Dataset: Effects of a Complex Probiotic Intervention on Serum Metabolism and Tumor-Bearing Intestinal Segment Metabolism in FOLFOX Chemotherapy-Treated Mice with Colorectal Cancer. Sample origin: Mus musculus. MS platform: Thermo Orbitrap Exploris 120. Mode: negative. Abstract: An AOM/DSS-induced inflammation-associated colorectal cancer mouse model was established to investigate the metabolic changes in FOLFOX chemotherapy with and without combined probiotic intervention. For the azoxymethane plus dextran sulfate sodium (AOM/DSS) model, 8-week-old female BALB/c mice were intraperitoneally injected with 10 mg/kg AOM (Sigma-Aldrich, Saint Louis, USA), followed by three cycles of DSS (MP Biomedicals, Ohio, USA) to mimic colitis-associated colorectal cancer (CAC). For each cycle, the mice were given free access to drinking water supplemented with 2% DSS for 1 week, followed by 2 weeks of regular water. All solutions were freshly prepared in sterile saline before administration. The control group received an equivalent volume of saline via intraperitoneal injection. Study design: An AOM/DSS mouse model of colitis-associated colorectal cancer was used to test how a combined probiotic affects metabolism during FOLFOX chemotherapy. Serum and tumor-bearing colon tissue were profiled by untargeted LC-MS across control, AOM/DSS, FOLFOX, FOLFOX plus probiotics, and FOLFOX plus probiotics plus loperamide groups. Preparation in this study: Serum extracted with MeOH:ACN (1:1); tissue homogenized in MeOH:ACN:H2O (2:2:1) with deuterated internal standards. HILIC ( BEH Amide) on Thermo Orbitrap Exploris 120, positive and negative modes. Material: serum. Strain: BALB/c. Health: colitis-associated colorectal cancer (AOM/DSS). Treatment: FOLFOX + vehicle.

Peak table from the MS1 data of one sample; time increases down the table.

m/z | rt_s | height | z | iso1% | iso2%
808.615 | 101 | 2.9e5 | - | - | -
251.095 | 101 | 2.4e5 | - | - | -
840.491 | 101 | 2.4e5 | - | - | -
863.630 | 101 | 2.3e5 | - | - | -
154.036 | 101 | 2.3e5 | - | - | -
161.008 | 101 | 2.2e5 | - | - | -
215.001 | 101 | 2.1e5 | - | - | -
229.011 | 101 | 1.6e5 | - | - | -
883.529 | 101 | 1.7e6 | 1 | 58 | -
883.613 | 101 | 1.6e6 | 1 | 49 | -
129.019 | 101 | 1.5e6 | - | - | -
869.670 | 101 | 1.4e6 | 1 | 58 | -
228.042 | 101 | 8.1e5 | - | - | -
283.190 | 101 | 7.1e5 | - | - | -
841.640 | 101 | 6.1e5 | 1 | 66 | -
838.483 | 101 | 4.3e5 | - | - | -
74.024 | 101 | 3.9e5 | - | - | -
921.587 | 101 | 3.6e5 | - | - | -
283.067 | 101 | 3.3e5 | - | - | -
857.512 | 101 | 3.2e5 | - | - | -
163.039 | 101 | 3.0e5 | - | - | -
299.185 | 101 | 2.8e5 | - | - | -
538.292 | 101 | 2.6e5 | - | - | -
160.998 | 101 | 2.2e5 | - | - | -
329.151 | 101 | 2.1e5 | - | - | -
299.072 | 101 | 2.0e5 | - | - | -
145.050 | 101 | 1.6e5 | - | - | -
815.625 | 102 | 1.1e6 | 1 | 41 | -
263.058 | 102 | 1.0e6 | - | - | -
112.985 | 102 | 9.4e5 | - | - | -
843.656 | 102 | 8.5e5 | 1 | 54 | -
894.634 | 102 | 4.4e5 | - | - | -
170.082 | 102 | 4.0e5 | - | - | -
865.642 | 102 | 3.7e5 | - | - | -
85.029 | 102 | 3.3e5 | - | - | -
227.201 | 102 | 2.5e5 | - | - | -
857.672 | 102 | 2.3e5 | - | - | -
281.238 | 102 | 1.9e5 | - | - | -
468.102 | 102 | 1.9e5 | - | - | -
793.481 | 102 | 1.9e5 | - | - | -
163.060 | 103 | 1.8e6 | - | - | -
285.206 | 103 | 1.3e6 | 1 | 21 | -
785.578 | 103 | 1.2e6 | 1 | 53 | -
267.107 | 103 | 1.1e6 | - | - | -
131.034 | 103 | 9.5e5 | - | - | -
82.282 | 103 | 9.2e5 | - | - | -
87.045 | 103 | 9.1e5 | - | - | -
242.996 | 103 | 7.9e5 | - | - | -
469.098 | 103 | 7.0e5 | 1 | 26 | -
282.251 | 103 | 6.9e5 | - | - | -
813.607 | 103 | 5.0e5 | 1 | 76 | -
803.629 | 103 | 4.0e5 | - | - | -
817.640 | 103 | 3.9e5 | 1 | 66 | -
801.610 | 103 | 2.4e5 | - | - | -
87.511 | 103 | 2.2e5 | - | - | -
298.069 | 103 | 1.5e6 | - | - | -
819.537 | 103 | 1.1e6 | 1 | 52 | 33
84.951 | 103 | 7.3e5 | - | - | -
87.735 | 103 | 6.8e5 | - | - | -
923.593 | 103 | 5.7e5 | - | - | -
859.599 | 103 | 5.4e5 | 1 | 54 | -
835.513 | 103 | 5.2e5 | 1 | 33 | 44
81.725 | 103 | 4.7e5 | - | - | -
300.065 | 103 | 4.6e5 | - | - | -
593.370 | 103 | 4.3e5 | - | - | -
773.577 | 103 | 3.7e5 | - | - | -
283.986 | 103 | 3.3e5 | - | - | -
87.846 | 103 | 3.0e5 | - | - | -
185.042 | 103 | 3.0e5 | - | - | -
89.512 | 103 | 2.6e5 | - | - | -
294.178 | 103 | 2.5e5 | - | - | -
116.972 | 103 | 2.4e5 | - | - | -
241.216 | 103 | 1.8e5 | - | - | -
594.378 | 104 | 8.1e5 | 2 | 58 | -
345.169 | 104 | 6.6e5 | - | - | -
893.582 | 104 | 4.1e5 | - | - | -
686.529 | 104 | 4.0e5 | - | - | -
296.099 | 104 | 3.4e5 | - | - | -
208.028 | 104 | 3.1e5 | - | - | -
269.247 | 104 | 2.4e5 | - | - | -
80.391 | 104 | 2.3e5 | - | - | -
760.520 | 104 | 1.8e5 | - | - | -
211.928 | 104 | 1.8e5 | - | - | -
116.928 | 104 | 1.0e6 | - | - | -
744.561 | 104 | 8.5e5 | 1 | 41 | -
147.066 | 104 | 6.5e5 | - | - | -
129.055 | 104 | 6.3e5 | - | - | -
139.092 | 104 | 6.2e5 | - | - | -
859.554 | 104 | 5.9e5 | 1 | 56 | -
580.863 | 104 | 3.8e5 | 1 | 50 | -
236.104 | 104 | 3.4e5 | - | - | -
882.597 | 104 | 3.4e5 | - | - | -
381.146 | 104 | 2.6e5 | - | - | -
184.385 | 104 | 2.6e5 | - | - | -
76.394 | 104 | 1.8e5 | - | - | -
188.092 | 105 | 1.9e6 | - | - | -
843.581 | 105 | 1.8e6 | 1 | 44 | -
182.075 | 105 | 1.5e6 | - | - | -
84.843 | 105 | 1.1e6 | - | - | -
219.058 | 105 | 9.0e5 | - | - | -
